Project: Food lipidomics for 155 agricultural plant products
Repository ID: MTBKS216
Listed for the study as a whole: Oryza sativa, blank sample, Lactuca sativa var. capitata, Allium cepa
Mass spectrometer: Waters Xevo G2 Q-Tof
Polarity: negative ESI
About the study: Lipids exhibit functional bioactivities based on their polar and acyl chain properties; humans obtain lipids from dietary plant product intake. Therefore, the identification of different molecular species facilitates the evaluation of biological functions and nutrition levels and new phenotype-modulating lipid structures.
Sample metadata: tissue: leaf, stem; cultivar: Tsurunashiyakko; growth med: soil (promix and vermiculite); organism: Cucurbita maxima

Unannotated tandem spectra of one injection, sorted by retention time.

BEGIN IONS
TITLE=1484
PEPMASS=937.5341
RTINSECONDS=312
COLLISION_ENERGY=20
468.1800 1
483.2027 1
509.1818 1
510.1858 1
526.1868 12
527.1909 7
528.1857 3
536.2078 1
537.2161 1
539.1983 2
540.2020 7
541.2106 29
542.2124 16
543.2131 6
563.1938 1
582.2167 1
595.2236 1
612.2246 5
613.2297 6
614.2355 3
615.2336 1
891.5276 7
892.5339 6
893.5360 4
894.5399 1
937.5344 100
END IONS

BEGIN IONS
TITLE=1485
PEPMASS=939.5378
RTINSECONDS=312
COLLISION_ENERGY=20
467.1750 1
484.2127 1
526.1887 12
527.1885 11
528.1894 7
529.1860 2
537.2133 2
538.2190 2
539.2025 2
540.2029 7
541.2104 29
542.2133 30
543.2115 18
544.2148 5
612.2250 4
613.2279 7
614.2292 7
615.2324 3
616.2330 1
891.5303 4
892.5317 11
893.5355 8
894.5350 2
895.5256 1
937.5338 49
939.5375 100
END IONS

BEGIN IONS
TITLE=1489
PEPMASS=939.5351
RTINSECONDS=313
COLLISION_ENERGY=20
468.1788 1
483.2043 1
484.2030 1
510.1934 1
526.1871 13
527.1903 12
528.1874 8
529.1875 2
536.2072 1
537.2177 2
538.2122 2
539.2006 2
540.2017 8
541.2099 30
542.2128 33
543.2106 18
544.2117 4
596.2229 1
612.2230 5
613.2297 8
614.2316 8
615.2291 3
891.5294 5
892.5307 13
893.5349 8
894.5283 4
937.5333 52
939.5370 100
END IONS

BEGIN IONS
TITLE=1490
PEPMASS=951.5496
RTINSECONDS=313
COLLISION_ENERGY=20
198.1146 1
468.1802 1
469.1747 1
470.1985 1
482.1789 1
483.2019 2
485.1994 1
509.1795 1
526.1913 7
527.1854 5
528.2038 1
537.2311 1
539.1965 2
540.2110 6
541.2146 32
541.3377 2
542.2139 19
543.2016 3
543.2449 1
581.2416 1
595.2214 1
612.2239 3
613.2303 6
613.2799 1
614.2383 2
891.5185 6
891.5953 1
892.5385 3
893.5125 2
893.5510 1
951.5547 100
END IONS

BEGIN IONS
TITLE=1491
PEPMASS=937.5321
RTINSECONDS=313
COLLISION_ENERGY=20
468.1827 1
483.2014 1
509.1844 1
526.1859 12
527.1913 6
528.1845 3
536.2081 1
537.2115 1
538.2071 1
539.1946 2
540.2025 7
541.2106 28
542.2129 13
543.2111 6
563.1934 1
595.2219 1
612.2236 5
613.2300 6
614.2354 4
615.2332 1
891.5268 8
892.5300 6
893.5343 3
937.5331 100
END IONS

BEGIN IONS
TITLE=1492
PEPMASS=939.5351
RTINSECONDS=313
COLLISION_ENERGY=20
483.2014 1
484.2086 1
509.1817 1
526.1882 13
527.1882 13
528.1883 9
529.1899 1
537.2128 3
538.2104 2
539.2043 2
540.2014 8
541.2109 30
542.2122 30
543.2098 17
544.2120 4
612.2280 4
613.2278 9
614.2272 7
615.2320 4
891.5275 4
892.5292 12
893.5306 8
894.5378 3
937.5342 53
937.6856 2
939.5376 100
END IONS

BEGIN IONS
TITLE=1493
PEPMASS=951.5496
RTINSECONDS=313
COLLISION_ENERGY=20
469.2074 1
470.2050 1
481.1818 1
483.1880 1
483.2227 2
484.1981 1
484.3212 2
509.1839 1
521.2272 1
526.1859 13
527.1846 5
528.2042 2
537.2041 2
538.1992 1
539.2072 5
540.1906 8
541.2068 36
542.2208 13
542.3302 4
543.2186 7
563.2026 3
580.1944 2
597.2389 1
612.2230 7
613.2372 2
614.1938 1
614.2429 3
629.2090 2
727.9459 1
875.4717 1
891.5179 7
891.6891 2
892.4904 2
892.5498 4
893.5004 1
951.5461 100
END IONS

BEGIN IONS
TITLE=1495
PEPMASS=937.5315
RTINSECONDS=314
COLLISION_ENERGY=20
483.2040 1
509.1779 1
526.1859 13
527.1895 6
528.1865 2
536.1977 1
537.2104 1
538.2187 1
539.1949 2
540.2025 7
541.2095 29
542.2136 13
543.2105 6
563.1998 1
580.1955 1
582.2145 1
595.2224 1
612.2212 5
613.2315 6
614.2311 3
615.2328 1
891.5254 8
892.5285 6
893.5281 4
894.5542 1
937.5319 100
END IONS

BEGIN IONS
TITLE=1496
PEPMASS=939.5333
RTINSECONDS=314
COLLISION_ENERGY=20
483.2119 1
484.2057 1
526.1869 13
527.1896 14
528.1898 7
529.1843 2
537.2162 2
538.2147 1
539.2193 1
540.2036 8
541.2081 33
542.2108 32
543.2132 17
544.2152 6
612.2238 4
613.2288 9
614.2292 7
615.2321 3
616.2399 2
891.5261 5
892.5320 11
893.5292 9
894.5309 3
895.5438 1
937.5321 55
939.5359 100
END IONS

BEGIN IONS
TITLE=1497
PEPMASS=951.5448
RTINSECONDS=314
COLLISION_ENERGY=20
468.1917 4
483.2026 3
484.2220 2
495.2118 3
495.2514 1
497.1779 1
526.1860 12
526.2393 1
526.3069 1
527.1703 4
527.1962 2
528.1965 1
536.2032 1
537.2065 1
538.2098 1
539.2134 1
540.1942 15
541.2139 28
542.2158 14
543.2090 6
554.2054 2
556.2009 1
563.1880 1
564.1238 2
581.2207 1
612.2186 4
613.2271 4
614.2473 3
677.6473 1
847.4956 1
861.5303 1
891.5284 6
892.5294 5
893.4600 1
893.5434 1
951.5486 100
END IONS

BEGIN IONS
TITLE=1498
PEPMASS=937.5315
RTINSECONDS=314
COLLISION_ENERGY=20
468.1800 1
483.2042 1
509.1842 1
526.1849 12
527.1902 6
528.1897 2
536.2089 1
537.2160 1
539.1984 2
540.2012 7
541.2095 28
542.2119 13
543.2107 5
563.1946 1
595.2194 1
612.2238 5
613.2279 6
614.2309 3
615.2361 1
891.5286 8
892.5329 6
893.5307 4
937.5322 100
END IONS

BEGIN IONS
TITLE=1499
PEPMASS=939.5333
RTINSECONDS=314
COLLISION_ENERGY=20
483.2012 1
526.1846 15
527.1895 12
528.1865 8
529.1959 2
537.2086 3
538.2094 1
539.2038 3
540.1997 7
541.2086 31
542.2098 28
543.2100 20
544.2120 4
612.2236 4
613.2266 8
614.2289 6
615.2351 4
891.5201 5
892.5234 11
893.5348 7
894.5354 4
937.5322 55
939.5345 100
END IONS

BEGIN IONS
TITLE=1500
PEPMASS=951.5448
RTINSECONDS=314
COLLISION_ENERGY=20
467.1647 2
468.1812 3
481.1945 1
482.1868 1
483.1988 5
484.2118 3
497.1795 1
526.1857 13
526.2326 2
527.1828 5
528.1790 2
539.1823 1
539.2070 1
540.1693 1
540.2050 4
541.2036 34
542.2047 10
543.2181 10
553.1974 1
553.2334 1
554.2217 2
595.3128 2
596.2239 1
608.2731 1
612.1836 1
612.2338 6
613.1796 1
613.2255 8
614.2098 1
614.2523 4
708.3743 1
815.5305 2
891.5251 5
892.5165 10
893.5282 1
951.5464 100
END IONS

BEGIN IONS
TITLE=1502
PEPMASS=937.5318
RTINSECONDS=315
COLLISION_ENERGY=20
482.1914 1
483.2077 1
509.1874 1
526.1869 12
527.1913 6
528.1897 3
536.2074 1
537.2124 1
538.2077 1
539.1959 2
540.1968 7
541.2086 29
542.2109 15
543.2119 6
582.2140 1
595.2209 1
612.2241 5
613.2302 6
614.2319 3
615.2341 1
891.5298 8
892.5302 6
893.5331 4
937.5325 100
END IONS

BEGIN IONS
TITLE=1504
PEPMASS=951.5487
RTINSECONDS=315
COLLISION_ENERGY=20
467.1741 2
469.1720 1
481.1429 1
482.2087 1
483.1980 3
484.2190 2
526.1891 12
526.6096 1
527.1894 6
528.1848 2
536.2159 2
537.2165 1
540.1819 3
540.2155 3
540.3636 3
541.2067 26
542.1707 3
542.2180 9
543.2019 3
553.2172 1
555.2070 1
556.1785 1
556.2136 1
557.2169 1
564.1800 1
612.2179 7
613.1481 2
613.2295 5
614.2398 2
619.2040 1
629.2158 1
833.5867 1
891.5072 4
892.5245 6
893.5283 2
951.5466 100
END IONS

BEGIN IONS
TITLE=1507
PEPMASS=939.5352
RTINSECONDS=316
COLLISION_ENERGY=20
482.1883 1
526.1286 1
526.1855 12
527.1865 12
528.1893 9
529.1902 2
536.2052 1
537.2114 2
539.1939 1
540.2002 9
541.2074 30
542.2108 29
543.2114 16
544.2075 3
612.2269 4
613.2275 6
614.2309 6
615.2318 4
891.5238 5
892.5293 11
893.5352 7
894.5344 3
937.5298 57
939.5334 100
END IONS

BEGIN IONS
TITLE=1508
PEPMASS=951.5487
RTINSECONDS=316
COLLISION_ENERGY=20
468.1763 2
469.1533 1
469.1950 1
469.2459 3
483.2061 7
484.1904 1
503.3007 1
526.1891 9
526.5455 1
527.1736 1
527.2198 1
527.7842 3
540.2044 10
541.2059 31
542.2031 14
543.2262 4
553.2231 1
555.1985 1
556.1802 2
556.2388 1
557.1824 5
564.2129 1
567.1985 1
580.1996 1
581.1896 1
586.1984 1
587.1705 2
598.2348 1
612.2016 8
613.2198 5
614.2319 1
694.7875 4
891.5091 6
892.5239 3
920.0038 1
951.5422 100
END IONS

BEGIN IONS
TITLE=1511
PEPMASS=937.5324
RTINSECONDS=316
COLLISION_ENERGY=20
483.1959 1
509.1905 1
526.1862 13
527.1882 6
528.1893 2
536.2039 1
537.2139 2
538.2027 1
539.1976 2
540.1996 7
541.2104 28
542.2103 13
543.2133 5
544.2175 1
582.2427 1
595.2224 1
596.2214 1
612.2234 6
613.2309 5
614.2295 3
615.2385 1
891.5291 8
892.5281 6
893.5258 3
937.5326 100
END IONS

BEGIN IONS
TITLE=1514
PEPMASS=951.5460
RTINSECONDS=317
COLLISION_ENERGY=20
184.0801 2
468.1768 2
485.2121 1
495.1899 1
526.1910 3
527.1943 4
528.1997 3
536.2214 3
539.1936 4
540.2044 10
540.9823 1
541.2101 22
542.2072 16
543.1835 2
548.8860 1
552.2252 1
554.1658 1
555.1918 2
556.1951 1
564.1958 3
569.2643 2
612.1876 1
612.2289 3
613.2437 11
613.3010 2
626.1768 2
628.2554 1
655.2410 1
664.3661 1
891.5322 3
892.5396 4
893.5338 5
905.4942 2
906.4915 1
947.2226 1
951.5401 100
END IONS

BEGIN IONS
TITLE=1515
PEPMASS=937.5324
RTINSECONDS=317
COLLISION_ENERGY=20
483.1999 1
484.2037 1
495.1986 1
509.1917 1
526.1843 12
527.1869 5
528.1866 3
536.2009 1
537.2169 1
538.2152 1
539.2039 1
540.2012 6
541.2090 29
542.2104 15
543.2056 5
563.1987 1
595.2168 1
612.2173 5
613.2280 5
614.2297 3
614.2674 1
615.2326 1
849.4996 1
891.5327 9
892.5308 7
893.5344 3
937.5324 100
END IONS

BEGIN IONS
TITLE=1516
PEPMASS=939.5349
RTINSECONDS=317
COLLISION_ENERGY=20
468.1833 1
483.1975 1
526.1862 15
527.1906 14
528.1836 8
529.1893 2
537.2155 1
538.2133 2
539.2026 2
540.2023 7
541.2109 30
542.2097 29
543.2101 17
544.2060 5
563.1870 1
596.2254 2
612.2291 4
613.2227 8
614.2289 6
615.2261 3
891.5245 4
892.5276 10
893.5275 8
894.5328 3
895.5414 1
937.5312 50
939.5372 100
END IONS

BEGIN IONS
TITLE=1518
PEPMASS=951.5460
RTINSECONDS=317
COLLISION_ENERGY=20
278.7421 2
288.8783 2
466.2284 1
468.1650 2
469.1783 2
482.1967 3
484.1960 3
509.2020 3
512.2061 4
526.1837 7
539.1907 6
540.1469 3
541.2106 34
542.2115 13
543.2192 3
555.2111 7
555.2491 3
556.1656 2
557.1684 1
560.3493 2
597.2106 2
604.5895 7
612.2194 6
613.2383 9
614.1533 2
614.2192 2
615.2214 2
615.2570 2
626.1987 3
817.4059 2
849.4863 2
891.5096 4
891.5691 6
893.5278 7
894.5094 4
951.5490 100
END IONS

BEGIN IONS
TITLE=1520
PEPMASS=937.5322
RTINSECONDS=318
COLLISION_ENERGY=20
467.1724 1
482.1670 1
483.2007 1
509.1744 1
526.1874 13
527.1895 7
528.1773 3
536.1988 1
537.2112 1
539.1904 2
540.2006 7
541.2097 30
541.3522 1
542.2124 12
543.2128 5
555.2156 1
582.2061 1
596.2172 1
612.2230 5
613.2336 6
614.2227 1
614.2593 1
615.2169 1
891.5307 8
892.5309 9
893.5323 4
894.5403 1
937.5312 100
END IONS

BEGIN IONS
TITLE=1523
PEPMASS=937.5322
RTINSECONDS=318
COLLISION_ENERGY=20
467.1749 1
481.1840 1
509.1917 1
510.1866 1
526.1870 10
527.1926 5
528.1865 3
537.2197 1
539.1943 2
540.2032 6
541.2087 30
542.2128 15
542.3881 1
543.2092 4
595.2343 1
612.2197 5
613.2225 4
614.2380 3
622.4453 1
891.5273 7
892.5345 5
893.5392 3
937.5323 100
END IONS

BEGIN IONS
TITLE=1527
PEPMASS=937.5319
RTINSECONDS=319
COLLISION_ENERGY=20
526.1851 11
527.1850 4
528.1826 2
539.1937 1
540.2024 6
541.2078 33
542.2145 13
543.2150 5
563.2005 1
582.2147 1
612.2167 4
613.2263 4
614.2346 2
615.2308 2
891.5231 6
892.5337 6
893.5385 3
907.9886 1
937.5305 100
END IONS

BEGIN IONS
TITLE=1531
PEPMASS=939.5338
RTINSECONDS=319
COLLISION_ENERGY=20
389.7010 2
510.1882 1
526.1828 13
527.1934 10
527.2579 2
528.1797 11
529.1916 1
537.1992 2
539.1909 2
540.1933 3
540.2318 2
541.2115 31
542.1897 27
542.2227 19
543.1146 1
543.2132 14
544.2064 2
544.2377 2
553.2216 1
563.1846 2
597.2435 1
603.3405 2
612.2183 3
612.2660 1
613.1989 3
613.2300 4
614.2077 4
614.2444 7
615.2017 2
891.5266 9
892.5339 11
893.5349 7
894.5473 5
937.5307 55
939.5356 100
END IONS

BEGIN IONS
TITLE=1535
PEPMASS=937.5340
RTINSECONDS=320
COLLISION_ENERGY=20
277.2182 1
296.0504 1
459.2072 1
468.1667 2
483.1767 1
496.2210 1
525.1855 1
525.7681 2
526.1880 11
526.4238 1
526.5656 1
527.2005 3
528.1826 3
537.2355 1
539.1928 1
540.2052 5
541.2142 26
542.2155 10
543.2094 4
553.2308 1
563.2060 1
568.2123 1
612.2211 3
613.2283 4
613.2581 1
614.2352 2
891.5376 7
892.5126 5
893.5422 2
894.5342 1
917.0093 1
937.5314 100
END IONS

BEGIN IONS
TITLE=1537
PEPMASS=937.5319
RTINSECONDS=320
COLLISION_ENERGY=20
277.2019 1
391.3402 1
445.1562 1
482.2024 1
483.1910 1
509.2014 1
526.1737 13
526.9995 1
527.2035 5
527.2731 2
528.1923 2
529.1845 1
536.2161 1
539.1957 1
540.2089 4
541.2153 24
541.4213 2
542.2106 10
543.2175 3
555.2151 1
562.7582 1
564.2042 1
595.2233 2
597.2438 1
612.2277 6
613.2323 4
614.2312 2
615.1105 1
615.2294 2
888.6652 2
891.5026 4
891.5504 2
892.5260 9
893.5640 2
894.5203 1
937.5311 100
END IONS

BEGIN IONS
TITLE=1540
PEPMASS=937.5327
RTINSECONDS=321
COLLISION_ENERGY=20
277.2164 1
288.9084 1
404.6517 1
472.8171 1
481.2151 1
483.2323 1
486.1229 1
510.1960 2
525.2023 1
526.1979 9
527.1960 5
536.2252 1
539.1992 1
540.2027 3
541.2114 22
542.2119 11
543.1838 2
543.9697 1
548.9841 1
563.1936 1
569.2583 1
595.2155 1
612.1802 2
612.2462 1
613.2253 5
614.2361 1
713.1782 1
884.5205 1
891.5227 4
892.4893 2
892.5511 5
893.5339 2
893.6100 1
920.9500 1
922.6705 1
937.5306 100
END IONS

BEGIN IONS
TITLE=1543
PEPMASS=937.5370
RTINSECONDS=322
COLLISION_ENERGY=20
178.8495 4
191.1450 6
301.1917 2
468.7145 3
510.2266 2
522.1985 4
525.0151 2
526.1835 11
526.9540 1
528.1808 3
528.2288 2
528.6403 2
539.2025 2
540.2171 5
541.2222 51
542.2116 40
543.2075 6
563.1960 5
581.0873 2
584.2031 3
595.2231 4
612.2303 4
613.2468 8
613.3452 3
614.2250 6
615.2295 2
764.0643 2
815.0446 2
886.6158 2
888.6573 2
891.5314 13
892.5347 3
893.5845 3
899.0123 2
935.4769 2
937.5349 100
END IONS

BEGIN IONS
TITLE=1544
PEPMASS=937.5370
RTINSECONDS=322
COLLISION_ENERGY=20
153.0026 4
325.3136 3
467.1791 1
469.1983 1
481.1669 1
482.2053 2
495.2106 3
507.1699 1
509.1825 1
511.1870 1
526.1978 12
527.1893 5
528.2158 3
537.2177 2
538.2272 3
540.2067 3
541.2172 38
542.2182 15
543.1242 1
543.2151 5
554.2234 2
563.1869 1
569.2178 1
582.1927 1
584.2051 1
588.1364 1
612.2427 4
614.4096 1
711.9949 1
837.5057 1
852.5251 1
891.5246 9
892.5325 6
893.5314 2
937.5338 100
END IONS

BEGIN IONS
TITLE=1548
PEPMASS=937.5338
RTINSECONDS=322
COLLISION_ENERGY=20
234.0728 4
365.2598 2
429.9897 4
475.4179 4
481.1778 2
482.1876 4
509.2244 4
510.2051 3
526.1694 17
526.1961 10
527.1983 21
527.3195 5
528.1981 5
539.1857 2
540.1724 4
540.2007 4
541.2075 40
542.2177 16
543.2064 11
557.5476 3
563.1913 2
612.2539 7
613.2098 7
613.2471 6
614.1962 6
614.2339 6
654.7001 2
871.6184 2
891.5082 16
892.5279 18
893.5281 4
894.4523 2
894.5261 2
905.5148 6
918.4633 4
937.5217 100
END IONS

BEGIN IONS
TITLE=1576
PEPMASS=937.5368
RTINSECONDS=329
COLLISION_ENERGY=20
481.1765 1
482.1971 1
483.2014 3
496.2565 1
509.1784 2
510.1810 1
514.7280 1
520.2333 1
526.1940 27
526.3128 1
527.1885 6
537.2291 1
540.2046 6
541.2037 18
541.2345 8
542.2159 12
543.2196 5
555.2311 1
563.1799 1
564.1951 1
571.2245 1
582.2121 1
583.1993 1
595.2205 3
598.2298 2
612.2216 4
613.2200 5
613.2523 4
615.2234 1
857.4329 1
880.6057 1
891.5091 4
892.5585 11
893.5481 5
894.5333 1
937.5374 100
END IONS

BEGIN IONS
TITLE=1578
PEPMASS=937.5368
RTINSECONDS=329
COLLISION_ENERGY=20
117.0229 1
447.3107 1
484.1956 1
484.2270 1
499.7623 1
510.1916 2
525.1760 2
526.1710 6
526.1984 10
527.1714 8
528.1591 1
528.1888 2
528.2145 1
537.2217 1
540.1970 8
540.9320 1
541.2112 30
542.2094 12
543.2086 7
555.2331 2
563.2046 1
580.1989 3
582.2332 1
612.2303 6
613.2330 8
614.1909 2
614.2573 2
615.2318 1
890.5734 2
891.4559 1
891.5273 8
892.5364 6
893.5317 3
894.5253 1
914.5646 1
937.5320 100
END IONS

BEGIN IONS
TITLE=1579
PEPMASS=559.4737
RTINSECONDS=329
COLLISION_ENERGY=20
125.0254 100
126.0221 3
126.0339 9
325.3077 2
433.4356 3
438.2090 3
449.4586 5
449.4943 3
473.4821 16
515.4583 15
515.4871 38
516.4639 10
516.4810 22
559.4802 55
END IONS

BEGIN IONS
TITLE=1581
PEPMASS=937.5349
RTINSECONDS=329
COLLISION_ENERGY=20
481.1833 1
497.9252 1
525.1704 1
526.1886 15
527.1942 4
528.1843 1
536.2297 2
539.2027 2
540.1964 7
541.2120 35
542.2159 17
543.2175 7
612.2186 6
613.2236 4
614.2386 1
644.9431 4
891.5370 9
892.5388 5
893.5200 5
894.5446 1
895.5588 1
922.2592 1
937.5375 100
END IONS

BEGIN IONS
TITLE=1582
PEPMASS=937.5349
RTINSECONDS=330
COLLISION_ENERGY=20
509.2185 2
526.1930 8
527.1984 6
528.1879 3
536.2077 1
537.2145 1
539.1896 1
540.2035 8
541.2092 36
542.2138 14
543.2157 3
543.2726 1
584.2086 1
595.2057 1
612.2197 5
613.2098 6
613.2620 1
614.2372 3
891.5244 5
892.5438 5
893.5315 2
905.5582 1
937.5339 100
END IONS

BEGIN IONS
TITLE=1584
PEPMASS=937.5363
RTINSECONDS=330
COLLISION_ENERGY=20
482.1933 1
483.2151 1
509.1832 1
526.1856 16
527.1966 6
527.3979 1
528.1747 3
528.2078 2
528.4213 2
528.4869 1
538.2115 1
539.1737 1
539.2080 1
540.2047 6
541.2113 33
542.2081 16
543.1946 1
543.2308 2
543.3396 1
553.1957 1
557.2159 1
595.2264 1
596.2233 1
612.2245 3
613.2345 5
614.2208 2
615.2292 1
616.2360 1
876.5779 1
891.4869 3
891.5438 7
892.5350 6
893.5281 5
911.3807 1
937.5326 100
END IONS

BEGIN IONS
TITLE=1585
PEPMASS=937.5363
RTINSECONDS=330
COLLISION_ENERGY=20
468.1963 1
482.2006 2
509.2325 1
525.1875 1
526.1874 13
527.1901 7
528.1835 2
537.2302 1
539.1775 1
540.2067 6
541.1448 1
541.2095 27
542.2158 15
542.6843 1
543.2164 5
612.2273 4
613.2330 5
614.2334 2
615.2286 2
891.5408 5
892.5278 4
893.5388 3
894.5474 1
937.5338 100
END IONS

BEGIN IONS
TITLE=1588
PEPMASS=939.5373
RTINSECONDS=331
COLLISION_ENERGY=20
468.1775 2
484.2138 1
508.2083 1
509.1911 2
526.1809 8
527.1884 12
528.1854 4
529.1860 1
537.1992 2
538.2211 2
539.2087 1
540.1998 6
541.2065 25
542.2136 28
543.2126 15
544.2265 5
544.8644 2
587.0550 1
599.2128 1
612.2233 2
613.2380 4
614.2311 5
615.2265 2
891.5419 5
892.5304 7
893.5143 5
893.5642 5
894.5289 4
895.5496 2
937.5307 50
939.5359 100
END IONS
